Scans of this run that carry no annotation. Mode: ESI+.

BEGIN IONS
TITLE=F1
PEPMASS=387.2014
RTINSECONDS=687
387.1999 999
385.2591 453
165.0891 85
324.9973 85
167.1000 73
360.1972 61
180.8898 58
184.8874 58
148.9160 53
303.2126 53
END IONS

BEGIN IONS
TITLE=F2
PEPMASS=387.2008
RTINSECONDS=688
387.2011 999
385.2526 102
339.3405 86
341.1890 86
352.8359 72
349.1925 60
99.0793 58
147.1185 56
80.9477 51
341.1527 51
END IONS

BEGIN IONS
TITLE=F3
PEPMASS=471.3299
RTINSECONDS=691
471.3338 999
302.8267 167
469.3308 142
424.7339 121
190.8997 117
246.9156 110
310.8965 107
426.0477 103
460.0173 100
162.9089 96
END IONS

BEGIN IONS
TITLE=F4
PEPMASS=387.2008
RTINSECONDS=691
387.2001 999
385.2516 456
80.9472 178
385.3143 174
341.1905 153
216.9255 90
83.0318 87
339.3017 84
294.7918 80
345.2667 80
END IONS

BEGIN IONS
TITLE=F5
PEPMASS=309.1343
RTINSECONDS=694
80.9492 999
140.8902 617
82.9427 588
256.8943 455
270.2795 382
307.1539 382
307.1865 382
185.8817 323
306.8373 309
179.1038 264
END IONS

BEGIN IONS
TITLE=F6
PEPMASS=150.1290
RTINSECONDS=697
150.1289 999
91.0514 131
80.9487 63
109.0896 57
111.0198 57
110.0744 55
END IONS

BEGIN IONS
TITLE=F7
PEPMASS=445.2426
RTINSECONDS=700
445.2422 999
443.3257 274
80.9473 110
249.0902 97
357.1963 82
399.2515 82
265.0743 79
311.2882 79
329.9599 79
107.9661 76
END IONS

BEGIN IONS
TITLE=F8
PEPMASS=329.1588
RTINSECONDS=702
329.1577 999
281.9021 233
240.8809 164
264.8813 160
286.9102 160
223.0285 142
264.2366 127
260.8786 120
298.1787 120
233.8750 113
END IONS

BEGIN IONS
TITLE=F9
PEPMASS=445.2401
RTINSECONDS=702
445.2427 999
399.2371 223
443.3330 148
443.3011 124
359.0367 113
226.9501 106
199.0284 93
221.1134 93
340.1641 93
107.9648 86
END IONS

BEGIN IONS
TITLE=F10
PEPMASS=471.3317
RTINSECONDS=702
471.3303 999
265.0674 136
284.8163 133
138.9059 129
208.9139 125
409.0509 114
99.0803 111
288.1029 111
306.8195 111
317.9789 111
END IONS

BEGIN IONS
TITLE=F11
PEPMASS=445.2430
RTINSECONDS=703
445.2417 999
443.3466 410
90.9775 196
399.2430 168
339.1713 132
80.9488 121
184.8861 121
443.2945 111
398.4000 107
143.0273 100
END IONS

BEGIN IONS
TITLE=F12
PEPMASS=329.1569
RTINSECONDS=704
329.1564 999
263.8903 520
282.2756 132
304.9235 116
310.3193 106
235.0700 100
235.8940 97
310.2914 97
258.8890 94
90.9807 85
END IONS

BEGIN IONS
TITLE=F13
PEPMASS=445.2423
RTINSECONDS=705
445.2401 999
109.0386 152
278.8253 125
399.2310 114
400.2462 111
443.3323 106
260.1507 73
299.1078 68
300.0089 65
184.8883 62
END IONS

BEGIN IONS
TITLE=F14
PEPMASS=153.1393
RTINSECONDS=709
153.1397 999
113.0269 87
86.0998 77
110.0597 65
92.9055 62
125.0931 55
END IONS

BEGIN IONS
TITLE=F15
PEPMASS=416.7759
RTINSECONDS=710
80.9482 999
415.2314 210
190.9040 183
213.8897 114
170.1503 110
185.9005 110
250.9237 110
172.0967 103
300.8192 103
373.8592 103
END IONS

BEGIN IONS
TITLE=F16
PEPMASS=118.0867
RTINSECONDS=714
118.0868 999
94.9422 38
END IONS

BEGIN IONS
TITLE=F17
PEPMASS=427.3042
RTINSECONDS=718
427.3012 999
132.9652 110
425.2823 95
385.2139 89
242.2450 83
381.2381 83
379.8215 77
90.9929 74
375.0625 74
383.3604 74
END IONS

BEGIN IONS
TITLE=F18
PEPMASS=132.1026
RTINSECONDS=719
111.0230 999
132.0996 953
120.0264 519
115.9639 503
86.0980 465
109.0153 374
97.0056 275
112.0195 236
107.0121 229
116.9731 130
END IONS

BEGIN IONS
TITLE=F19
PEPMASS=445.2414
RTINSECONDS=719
445.2439 999
443.2952 263
443.3358 257
80.9477 129
399.2480 126
399.2158 117
175.0050 96
169.0148 93
272.9754 93
232.9786 90
END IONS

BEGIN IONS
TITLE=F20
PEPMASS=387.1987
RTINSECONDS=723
387.2026 999
385.2555 423
80.9497 136
385.3005 136
341.1974 104
283.1541 83
339.3450 83
310.8161 66
384.9769 55
80.9364 51
END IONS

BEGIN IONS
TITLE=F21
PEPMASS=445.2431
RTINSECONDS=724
445.2393 999
443.3296 126
342.7693 72
80.9527 70
184.8956 65
229.0539 50
291.8118 50
82.9470 44
306.9060 44
201.1217 43
END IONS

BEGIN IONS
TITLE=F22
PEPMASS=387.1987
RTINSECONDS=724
387.1994 999
385.2616 781
80.9484 334
341.1891 176
184.8882 120
216.9230 116
259.2277 102
385.0741 102
117.9796 98
122.8367 95
END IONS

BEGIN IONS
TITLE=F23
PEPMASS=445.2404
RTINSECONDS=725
445.2420 999
443.3266 176
80.9487 110
399.2469 104
269.0835 74
196.8656 69
137.0580 67
284.8169 65
184.8875 63
396.7321 57
END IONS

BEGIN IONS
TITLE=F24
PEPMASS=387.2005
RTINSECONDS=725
387.1959 999
385.2577 339
385.2968 288
341.1810 226
90.9782 152
330.8204 125
216.9252 113
340.7699 95
355.8067 95
162.9071 89
END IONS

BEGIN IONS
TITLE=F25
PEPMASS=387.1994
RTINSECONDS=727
387.1965 999
385.2556 484
80.9484 159
341.1974 108
182.9087 87
135.0081 85
140.0699 70
151.0007 68
284.8213 66
342.2143 66
END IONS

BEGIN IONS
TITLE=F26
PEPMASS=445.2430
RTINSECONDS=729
445.2402 999
443.3351 240
399.2393 223
80.9475 154
216.9244 140
400.2505 120
275.0518 103
382.7574 94
331.2010 91
405.0081 88
END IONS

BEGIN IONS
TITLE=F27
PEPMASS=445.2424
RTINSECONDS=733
445.2399 999
443.3431 191
399.2424 109
278.8386 88
443.2776 81
284.8118 63
342.9720 58
275.8900 49
156.9951 47
186.8907 46
END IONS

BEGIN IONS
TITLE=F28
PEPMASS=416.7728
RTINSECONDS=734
80.9487 999
415.2334 250
107.9666 207
208.9119 164
249.8887 103
82.9458 96
188.9078 96
414.3362 96
184.8833 93
190.8816 93
END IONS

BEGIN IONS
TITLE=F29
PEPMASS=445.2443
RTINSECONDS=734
445.2423 999
443.3358 296
185.8986 151
443.2990 86
213.0421 82
125.0221 63
391.9765 61
80.9480 58
265.2705 58
423.7389 58
END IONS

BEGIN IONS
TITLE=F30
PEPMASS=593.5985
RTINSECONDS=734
310.3110 999
593.5978 439
311.3148 308
309.3283 203
327.3402 187
140.0785 73
190.9042 64
249.1448 43
339.3575 43
181.1285 41
END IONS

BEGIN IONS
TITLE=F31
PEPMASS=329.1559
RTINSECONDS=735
329.1570 999
263.8950 490
90.9760 290
283.1556 265
281.9088 230
190.9153 210
80.9485 165
304.6906 160
256.8970 150
247.8804 135
END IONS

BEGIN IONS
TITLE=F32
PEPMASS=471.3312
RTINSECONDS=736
471.3253 999
190.9000 276
80.9487 177
241.2197 99
244.2701 96
469.4849 96
272.2906 85
178.1257 78
323.0046 78
170.1512 76
END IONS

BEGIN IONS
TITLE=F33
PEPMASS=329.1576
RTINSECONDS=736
329.1564 999
263.8919 321
158.9630 232
235.8937 214
162.9051 142
259.8805 111
304.9102 107
258.9030 104
261.8961 104
221.8832 97
END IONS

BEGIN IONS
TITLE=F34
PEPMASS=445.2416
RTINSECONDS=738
445.2417 999
443.2851 183
443.3298 181
190.9046 161
80.9482 96
342.2030 83
399.2498 83
433.9947 72
244.8483 70
82.9428 67
END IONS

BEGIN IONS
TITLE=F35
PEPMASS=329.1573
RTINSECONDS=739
329.1577 999
263.8907 266
158.9657 176
290.8264 135
287.0812 131
243.8219 105
162.9065 101
190.9698 101
283.8178 101
142.9032 90
END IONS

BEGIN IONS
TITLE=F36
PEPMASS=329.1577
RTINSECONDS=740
329.1587 999
285.9191 197
235.8955 165
308.2149 161
165.9218 157
284.1578 157
267.0883 153
283.1527 145
95.0204 142
256.8705 138
END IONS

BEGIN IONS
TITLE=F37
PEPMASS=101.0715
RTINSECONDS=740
101.0718 999
98.0116 56
END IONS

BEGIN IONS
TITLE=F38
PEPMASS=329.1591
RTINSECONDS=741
329.1551 999
281.9040 186
90.9773 183
264.8939 145
304.9146 145
283.1542 138
119.9761 134
327.2253 114
256.8890 103
222.8745 100
END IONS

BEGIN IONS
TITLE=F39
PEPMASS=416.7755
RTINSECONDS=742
80.9483 999
415.2288 293
414.3466 268
190.9017 189
208.9605 174
414.0299 169
82.9458 154
248.8568 154
216.9160 149
245.9750 144
END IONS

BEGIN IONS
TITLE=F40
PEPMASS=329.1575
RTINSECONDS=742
329.1619 999
212.8783 235
263.8911 203
327.2184 200
281.8974 157
149.0621 153
235.9070 153
194.8670 114
191.9087 111
118.0402 103
END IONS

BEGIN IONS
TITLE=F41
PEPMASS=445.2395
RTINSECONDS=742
445.2437 999
443.3293 384
80.9493 213
399.2382 204
443.2924 109
138.9077 89
198.8604 89
277.8957 86
217.0436 83
329.2278 83
END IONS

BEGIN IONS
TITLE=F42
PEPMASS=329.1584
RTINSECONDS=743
329.1559 999
281.8967 160
210.8894 131
80.9475 124
232.8595 114
284.8199 114
263.9012 98
263.7928 85
264.8954 82
208.9467 78
END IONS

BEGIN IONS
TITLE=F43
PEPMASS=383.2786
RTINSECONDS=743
383.2761 999
80.9488 198
91.9775 111
338.3482 111
340.9472 111
340.9739 103
90.9777 99
381.2412 95
264.8582 91
287.1212 91
END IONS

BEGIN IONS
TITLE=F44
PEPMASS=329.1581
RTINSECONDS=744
329.1575 999
263.8845 130
291.1255 104
281.9051 95
279.0870 93
303.9289 90
158.9598 85
180.9772 81
213.0235 81
222.8580 78
END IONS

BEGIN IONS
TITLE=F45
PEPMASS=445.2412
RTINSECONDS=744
445.2417 999
443.3434 123
399.2423 115
443.3091 94
258.8235 64
325.9592 62
275.8749 59
80.9505 57
183.0575 57
342.7553 57
END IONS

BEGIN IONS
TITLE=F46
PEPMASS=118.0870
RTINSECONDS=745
118.0858 999
76.9328 46
END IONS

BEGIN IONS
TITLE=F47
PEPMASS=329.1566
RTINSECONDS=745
329.1584 999
82.9459 289
263.8830 202
283.1488 119
140.1189 108
280.9106 108
117.9721 101
327.3368 101
232.8828 97
163.0045 94
END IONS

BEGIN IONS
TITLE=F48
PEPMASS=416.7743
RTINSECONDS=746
80.9480 999
82.9459 314
190.9035 189
415.2166 165
248.8598 159
414.3178 139
208.8923 106
414.9894 106
184.9790 83
205.0118 83
END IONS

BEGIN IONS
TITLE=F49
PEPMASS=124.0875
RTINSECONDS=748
124.0880 999
116.9719 53
83.0625 16
95.0584 10
115.9580 9
END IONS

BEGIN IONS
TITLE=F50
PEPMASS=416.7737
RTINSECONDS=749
80.9485 999
415.2316 338
82.9429 255
241.8884 167
191.9005 159
208.9119 131
194.9376 127
251.0630 123
158.9085 119
204.9875 119
END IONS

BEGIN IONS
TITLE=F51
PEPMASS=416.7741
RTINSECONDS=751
80.9479 999
415.2334 418
90.9773 295
190.9052 209
357.1952 177
208.8835 168
180.0174 159
141.0393 154
133.9764 145
261.8962 141
END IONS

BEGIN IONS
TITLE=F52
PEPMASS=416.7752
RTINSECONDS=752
80.9478 999
82.9442 318
191.9005 241
368.8065 136
250.8571 132
132.0031 114
253.2218 109
248.8286 100
248.8530 100
282.9834 100
END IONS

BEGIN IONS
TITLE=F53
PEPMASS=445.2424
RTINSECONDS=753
445.2392 999
443.3361 180
107.9654 117
399.2347 64
242.8490 52
184.9069 49
239.1069 49
226.9619 48
219.0358 46
159.0226 43
END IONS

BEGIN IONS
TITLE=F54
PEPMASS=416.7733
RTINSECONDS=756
80.9477 999
415.2294 460
82.9451 456
190.9010 349
250.8597 170
328.9934 159
371.1821 159
248.8515 135
246.8726 115
359.8049 111
END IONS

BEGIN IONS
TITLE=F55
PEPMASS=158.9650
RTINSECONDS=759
90.9777 999
116.0486 130
158.9621 112
91.0524 65
91.0839 41
END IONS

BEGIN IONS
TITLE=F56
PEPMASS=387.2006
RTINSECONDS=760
387.2010 999
385.2680 470
80.9468 260
216.9172 122
218.9292 101
220.8430 88
178.8872 83
126.8648 78
218.9067 78
220.9979 78
END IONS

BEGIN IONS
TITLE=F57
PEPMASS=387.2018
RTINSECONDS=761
387.2010 999
385.2572 627
341.1927 210
341.1432 83
182.8946 66
196.8520 66
256.8288 64
321.2343 62
304.9906 60
383.2154 58
END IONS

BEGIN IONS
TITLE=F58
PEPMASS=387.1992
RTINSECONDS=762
387.1968 999
385.2542 452
283.1540 150
90.9768 126
217.0449 104
341.1819 98
340.8842 66
161.0202 54
339.3464 52
318.1526 46
END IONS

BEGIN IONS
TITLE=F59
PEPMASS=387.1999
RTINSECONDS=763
387.1994 999
385.2605 600
216.9240 179
341.1937 166
385.2171 74
342.7751 72
211.0962 64
161.0196 60
135.0081 58
385.1629 58
END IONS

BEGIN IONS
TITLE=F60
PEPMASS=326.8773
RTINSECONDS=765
90.9753 999
279.9026 644
158.9620 532
261.8975 495
210.8863 467
325.2661 458
325.1711 439
243.8877 430
284.9119 420
190.8877 290
END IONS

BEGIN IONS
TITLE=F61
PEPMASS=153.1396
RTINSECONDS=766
153.1421 999
153.0686 148
152.1213 111
152.0503 63
153.1097 63
152.0935 53
152.9399 45
END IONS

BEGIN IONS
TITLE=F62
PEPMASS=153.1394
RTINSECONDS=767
153.1411 999
139.0988 121
97.0111 106
110.0705 98
141.0651 78
END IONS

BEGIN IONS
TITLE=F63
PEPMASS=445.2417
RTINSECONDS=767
445.2439 999
184.8856 148
443.3026 101
399.2312 92
400.2500 68
290.8707 62
346.3594 57
363.0085 57
381.0066 57
82.9455 54
END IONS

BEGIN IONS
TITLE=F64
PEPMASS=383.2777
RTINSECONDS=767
383.2760 999
82.9443 221
80.9497 157
338.3412 142
96.9227 123
158.9597 120
317.0255 116
122.9833 109
182.9378 101
267.3163 97
END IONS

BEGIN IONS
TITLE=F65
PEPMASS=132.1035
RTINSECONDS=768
121.9686 999
120.0285 782
132.1039 622
106.0172 507
111.0238 434
100.0100 319
115.9657 246
END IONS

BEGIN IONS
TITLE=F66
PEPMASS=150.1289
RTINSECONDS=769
150.1302 999
109.0760 147
134.0751 123
80.9459 99
91.0548 81
82.9444 78
120.0818 75
131.9608 75
END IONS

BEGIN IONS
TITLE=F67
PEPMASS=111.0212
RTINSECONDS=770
97.0100 999
98.0072 470
109.0185 378
106.0155 315
88.0053 296
96.9671 141
111.0202 136
105.8863 82
106.0894 82
107.0136 82
END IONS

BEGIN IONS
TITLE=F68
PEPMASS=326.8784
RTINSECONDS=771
90.9757 999
158.9638 468
190.9056 349
80.9478 314
279.9067 280
261.8917 265
238.8890 251
132.9874 238
228.8875 224
298.2213 224
END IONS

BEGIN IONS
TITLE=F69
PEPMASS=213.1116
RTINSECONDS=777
213.1117 999
130.0843 196
86.0953 101
149.9371 83
195.1000 39
END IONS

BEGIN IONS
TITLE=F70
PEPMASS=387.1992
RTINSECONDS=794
387.2001 999
385.2561 783
385.2872 306
80.9481 180
90.9751 166
342.7784 128
135.0013 116
152.9780 85
286.9894 83
216.9210 76
END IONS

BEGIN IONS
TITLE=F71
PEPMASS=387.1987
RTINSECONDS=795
387.2000 999
385.2558 420
90.9761 115
216.9222 102
242.8538 72
385.2914 68
350.6964 52
82.9474 51
208.8949 46
341.1912 43
END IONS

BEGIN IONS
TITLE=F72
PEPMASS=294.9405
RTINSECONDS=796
90.9787 999
226.9542 795
158.9635 755
80.9496 193
293.1670 187
176.0668 165
293.1946 148
123.0343 108
150.0919 102
184.2118 99
END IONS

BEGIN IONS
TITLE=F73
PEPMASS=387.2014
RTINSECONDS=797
387.2015 999
385.2521 544
341.1854 160
216.9211 120
216.8991 95
385.1990 91
385.3008 80
385.3894 73
384.8677 69
362.8716 64
END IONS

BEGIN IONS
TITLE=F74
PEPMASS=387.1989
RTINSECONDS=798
387.2018 999
385.2517 296
216.9267 251
385.2841 100
80.9479 86
190.9044 84
385.1647 84
342.2015 78
219.0646 67
304.9794 63
END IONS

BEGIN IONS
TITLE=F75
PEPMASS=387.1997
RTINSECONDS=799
387.1996 999
385.2578 659
216.9178 141
80.9496 132
218.9227 128
341.1924 68
277.0240 56
162.0166 53
82.9436 47
342.2038 47
END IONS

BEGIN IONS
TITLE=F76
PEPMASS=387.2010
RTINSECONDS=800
387.1998 999
385.2506 587
80.9502 139
216.9228 137
283.1507 118
218.9163 83
195.0928 50
204.9908 47
352.8724 47
241.8811 45
END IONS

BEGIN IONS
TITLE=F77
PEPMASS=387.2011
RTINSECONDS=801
387.1982 999
385.2533 420
216.9221 215
385.2838 189
80.9493 187
341.1910 171
385.2120 97
217.0692 96
184.8909 72
367.0040 64
END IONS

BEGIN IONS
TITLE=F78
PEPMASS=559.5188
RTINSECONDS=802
559.5165 999
556.3683 94
515.3167 80
217.1095 51
226.9508 50
206.8910 49
135.0101 46
227.0297 36
557.2527 36
196.8663 32
END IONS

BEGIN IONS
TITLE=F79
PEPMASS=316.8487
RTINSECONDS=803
80.9488 999
90.9771 338
148.9365 225
315.0699 174
190.9655 155
107.9619 108
188.9089 108
147.0526 103
255.9861 98
179.0818 89
END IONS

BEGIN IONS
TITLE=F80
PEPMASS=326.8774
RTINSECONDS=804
90.9776 999
158.9640 999
261.8946 470
286.3076 384
325.3315 350
230.8834 341
284.9208 341
233.8992 333
263.8917 333
148.9276 316
END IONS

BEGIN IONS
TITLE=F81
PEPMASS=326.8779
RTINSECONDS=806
90.9774 999
158.9663 300
135.0008 219
261.8938 199
116.9755 164
210.8856 152
265.8875 125
233.9071 117
279.8995 109
146.9136 105
END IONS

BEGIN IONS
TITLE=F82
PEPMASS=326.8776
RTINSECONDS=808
90.9765 999
158.9657 353
283.1514 208
243.8794 176
261.8965 153
188.1404 133
210.8862 133
208.9138 129
279.0943 125
253.8997 110
END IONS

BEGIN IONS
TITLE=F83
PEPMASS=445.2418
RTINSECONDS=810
445.2431 999
216.9239 400
443.2966 337
399.2306 251
90.9776 234
80.9478 159
295.1138 120
276.8658 113
142.1551 106
306.8933 103
END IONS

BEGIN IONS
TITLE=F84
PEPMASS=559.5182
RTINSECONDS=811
559.5186 999
515.3211 149
158.9676 65
556.3678 59
515.0276 52
218.9225 39
208.8855 37
348.7854 36
392.9980 36
341.1955 35
END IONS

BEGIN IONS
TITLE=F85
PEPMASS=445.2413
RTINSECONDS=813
445.2426 999
443.2866 101
216.9259 90
341.1911 79
399.2401 60
218.9225 54
154.8830 50
400.9538 48
80.9469 43
400.2351 43
END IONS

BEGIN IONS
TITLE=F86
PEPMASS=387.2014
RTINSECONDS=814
387.1998 999
385.2601 453
341.2022 225
80.9484 208
216.9212 133
367.2670 50
286.9909 47
220.8638 44
82.9441 39
301.1412 39
END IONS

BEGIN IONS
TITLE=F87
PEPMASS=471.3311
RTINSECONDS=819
471.3315 999
138.0554 101
141.1550 76
468.4906 76
427.7361 71
176.9754 69
184.9797 64
80.9476 60
360.3395 58
184.8949 51
END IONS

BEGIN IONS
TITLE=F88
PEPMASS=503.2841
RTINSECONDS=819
503.2846 999
457.2769 102
132.9877 98
501.3322 92
135.0012 77
206.8953 69
80.9513 67
298.9670 61
90.9751 60
140.9085 58
END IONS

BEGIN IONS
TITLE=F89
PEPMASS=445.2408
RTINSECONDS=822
445.2423 999
399.2379 179
443.2869 151
80.9479 134
216.9252 118
90.9751 95
107.9655 88
299.1546 75
134.9996 69
443.3398 63
END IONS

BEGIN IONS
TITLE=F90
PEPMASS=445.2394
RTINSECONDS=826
445.2404 999
216.9222 203
399.2378 196
80.9480 124
226.9512 98
443.3403 95
443.2991 81
135.0071 72
184.8881 71
206.8899 71
END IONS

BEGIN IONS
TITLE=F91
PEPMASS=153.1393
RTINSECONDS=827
153.1421 999
124.0867 180
109.0650 111
133.9341 86
END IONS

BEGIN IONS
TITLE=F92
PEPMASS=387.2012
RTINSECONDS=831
387.2003 999
385.2586 229
80.9500 104
341.2003 80
168.8180 63
216.9171 54
184.8955 52
190.9209 44
345.2750 44
339.3214 42
END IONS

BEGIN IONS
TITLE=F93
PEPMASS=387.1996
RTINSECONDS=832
387.2042 999
385.2589 521
341.1908 198
216.9232 174
189.0551 96
80.9471 95
188.2317 62
218.9176 50
385.2126 46
206.8982 45
END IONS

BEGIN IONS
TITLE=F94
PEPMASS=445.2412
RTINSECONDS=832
445.2419 999
216.9245 135
399.2282 108
443.2841 108
90.9791 97
208.9010 87
443.3491 85
80.9489 81
226.9481 66
135.0062 64
END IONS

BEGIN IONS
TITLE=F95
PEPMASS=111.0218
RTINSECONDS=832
106.0149 999
97.0116 820
98.0089 781
88.0038 563
96.0131 448
77.9994 423
103.8774 423
END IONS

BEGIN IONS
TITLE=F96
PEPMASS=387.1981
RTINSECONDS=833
387.2029 999
385.2558 494
216.9232 167
80.9464 155
341.1964 153
218.9172 104
284.8232 67
148.9816 49
176.9766 49
381.9692 44
END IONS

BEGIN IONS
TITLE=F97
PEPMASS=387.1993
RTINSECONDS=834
387.2013 999
385.2553 232
341.1959 136
218.9216 120
82.9472 112
90.9775 105
190.9024 91
216.9178 86
384.9942 70
385.2098 54
END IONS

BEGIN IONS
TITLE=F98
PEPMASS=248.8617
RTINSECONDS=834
80.9480 999
148.0864 232
247.1513 177
215.0069 156
190.1049 146
235.1160 146
124.0907 111
82.9439 91
203.0943 86
247.1789 66
END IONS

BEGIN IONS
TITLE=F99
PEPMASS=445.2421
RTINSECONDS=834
445.2408 999
216.9225 186
443.2935 93
206.8990 70
80.9443 59
397.8873 54
442.9209 48
399.2395 46
236.1098 43
218.9082 42
END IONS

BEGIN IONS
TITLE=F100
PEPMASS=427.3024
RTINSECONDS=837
427.3030 999
90.9783 120
135.0033 102
425.2181 98
216.9213 71
425.2786 62
203.0704 60
184.8900 58
165.0900 55
251.1288 53
END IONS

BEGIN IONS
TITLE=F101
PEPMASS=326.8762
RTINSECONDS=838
90.9751 999
158.9637 799
261.8992 371
135.0039 247
240.8690 228
80.9490 181
190.9029 171
204.1212 162
192.8701 147
244.8980 147
END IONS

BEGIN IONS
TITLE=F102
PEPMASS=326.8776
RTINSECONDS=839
90.9772 999
158.9646 719
279.9024 145
260.9486 126
261.8889 117
325.2105 114
293.8394 89
186.2212 86
325.2743 86
122.9772 83
END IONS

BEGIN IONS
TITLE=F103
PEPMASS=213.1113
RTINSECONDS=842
213.1122 999
146.0711 132
130.0891 84
END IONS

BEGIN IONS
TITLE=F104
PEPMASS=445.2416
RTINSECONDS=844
445.2426 999
216.9222 122
443.2981 110
80.9473 79
378.9376 77
184.9799 62
420.9990 58
107.9686 45
158.9647 45
242.8464 43
END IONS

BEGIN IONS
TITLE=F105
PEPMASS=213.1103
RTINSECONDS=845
213.1109 999
130.0854 265
189.0817 79
170.1966 67
80.9471 64
195.1195 55
END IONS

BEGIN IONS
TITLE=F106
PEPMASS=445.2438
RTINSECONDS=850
445.2416 999
443.2926 123
82.9442 81
226.9531 59
322.9684 56
314.8477 55
206.8945 53
275.0445 52
310.0552 52
219.9220 47
END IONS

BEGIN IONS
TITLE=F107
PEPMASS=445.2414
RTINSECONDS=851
445.2437 999
443.2954 120
216.9213 91
399.2297 84
90.9770 82
206.8935 64
80.9401 61
82.9442 58
140.0433 49
225.0553 49
END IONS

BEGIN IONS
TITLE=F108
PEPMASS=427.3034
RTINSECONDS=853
427.3061 999
226.9588 142
90.9781 64
258.9008 56
158.0178 48
80.9474 44
172.9790 44
190.9015 44
253.9744 41
398.7732 39
END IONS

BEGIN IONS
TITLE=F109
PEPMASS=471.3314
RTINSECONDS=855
471.3288 999
216.9229 143
80.9472 99
135.0054 80
85.0863 59
370.3097 53
469.1462 48
163.0043 47
254.8449 44
318.9240 44
END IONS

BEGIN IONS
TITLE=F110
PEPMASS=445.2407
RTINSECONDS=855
445.2435 999
443.2966 180
399.2274 154
443.3348 124
90.9784 121
226.9523 94
177.1212 64
82.9455 61
216.9206 61
297.0840 59
END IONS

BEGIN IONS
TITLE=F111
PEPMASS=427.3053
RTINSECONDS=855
427.3058 999
90.9748 108
158.9633 79
80.9491 68
334.1906 58
258.8868 51
82.9456 46
425.3453 43
200.9790 42
299.9086 40
END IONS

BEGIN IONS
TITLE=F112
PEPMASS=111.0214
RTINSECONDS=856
107.0140 999
97.0131 982
88.0050 898
98.0104 525
106.0160 525
101.0116 406
END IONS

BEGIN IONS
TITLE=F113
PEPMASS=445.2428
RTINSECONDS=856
445.2415 999
90.9770 229
216.9190 146
443.2929 120
80.9467 108
206.8923 106
399.2302 92
400.2434 92
96.9277 76
215.8987 76
END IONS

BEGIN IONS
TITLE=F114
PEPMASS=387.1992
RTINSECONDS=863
387.1978 999
385.2568 440
216.9220 201
385.2928 179
218.9200 153
341.1927 138
80.9496 134
284.1566 64
344.2224 55
269.9610 50
END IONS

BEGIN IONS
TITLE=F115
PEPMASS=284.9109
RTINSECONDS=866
216.9220 999
80.9479 547
242.2855 456
90.9763 443
218.9187 326
283.1514 295
243.2852 213
279.9117 169
116.9725 165
198.9944 161
END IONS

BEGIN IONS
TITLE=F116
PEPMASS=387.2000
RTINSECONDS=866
387.1996 999
385.2610 501
82.9447 169
80.9482 154
216.9224 129
341.1884 84
135.0036 79
218.9194 65
385.1312 56
127.1232 52
END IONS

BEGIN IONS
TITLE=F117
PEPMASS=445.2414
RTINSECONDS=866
445.2422 999
80.9464 258
399.2394 219
443.3131 115
208.8951 88
216.9201 74
401.9709 70
260.9470 66
243.9382 62
298.9725 62
END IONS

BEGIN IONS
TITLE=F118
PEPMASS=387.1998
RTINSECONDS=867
387.2021 999
385.2593 560
216.9244 219
90.9769 152
341.2004 128
218.9243 124
161.0160 79
158.9657 77
133.9897 72
384.3094 68
END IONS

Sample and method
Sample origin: Mus musculus
Instrument: maXis
Run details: material: serum; treatment: saline, Streptococcus
Data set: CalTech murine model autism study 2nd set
